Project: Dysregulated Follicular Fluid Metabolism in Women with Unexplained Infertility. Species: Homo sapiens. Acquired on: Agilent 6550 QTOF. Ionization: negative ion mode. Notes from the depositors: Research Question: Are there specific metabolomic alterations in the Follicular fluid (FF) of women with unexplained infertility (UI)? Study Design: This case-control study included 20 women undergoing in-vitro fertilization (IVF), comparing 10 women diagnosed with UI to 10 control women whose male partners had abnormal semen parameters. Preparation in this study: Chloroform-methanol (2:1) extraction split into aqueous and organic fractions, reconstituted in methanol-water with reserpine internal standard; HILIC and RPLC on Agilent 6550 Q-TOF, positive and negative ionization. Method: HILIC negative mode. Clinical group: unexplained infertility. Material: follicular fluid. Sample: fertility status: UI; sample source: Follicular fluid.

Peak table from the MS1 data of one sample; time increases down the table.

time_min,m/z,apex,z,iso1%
16.93,164.8354,3.2e4,-,-
16.97,160.8413,1.1e5,-,-
16.97,261.8124,2.0e3,-,-
17.11,440.5615,1.8e3,-,-
17.11,310.6913,1.7e3,-,-
17.11,110.9411,1.3e3,-,-
17.11,191.8415,1.3e3,-,-
17.15,170.8324,8.3e4,-,-
17.15,168.8353,5.2e4,-,-
17.15,174.8273,2.9e4,-,-
17.15,171.8327,4.4e3,-,-
17.15,173.8299,3.8e3,-,-
17.15,306.6969,3.4e3,1,11
17.15,442.5604,2.3e3,-,-
17.15,304.6987,2.3e3,-,-
17.15,446.5552,1.8e3,-,-
17.15,154.9321,1.2e3,-,-
17.16,172.8297,6.8e4,-,-
17.16,176.8249,7.5e3,-,-
17.16,158.9084,1.6e3,-,-
17.16,175.8273,1.4e3,-,-
17.18,136.8698,1.5e3,-,-
17.21,166.9229,1.9e3,-,-
17.23,257.0683,1.6e3,-,-
17.43,222.8418,2.8e3,-,-
17.55,162.8383,1.0e5,-,-
17.55,175.0421,1.7e4,1,11
17.61,249.0363,1.5e3,-,-
17.65,158.8456,6.8e3,-,-
17.83,230.9546,1.2e3,-,-
17.90,306.9364,2.3e3,-,-
17.97,247.0400,3.5e3,-,-
17.97,210.9486,1.4e3,-,-
18.14,280.9375,1.2e3,-,-
18.18,201.8338,1.2e3,-,-
18.21,260.9301,1.6e3,-,-
18.33,256.9541,1.3e3,-,-
18.34,134.8672,1.4e3,-,-
18.39,178.9776,2.0e3,-,-
18.50,210.9467,1.3e3,-,-
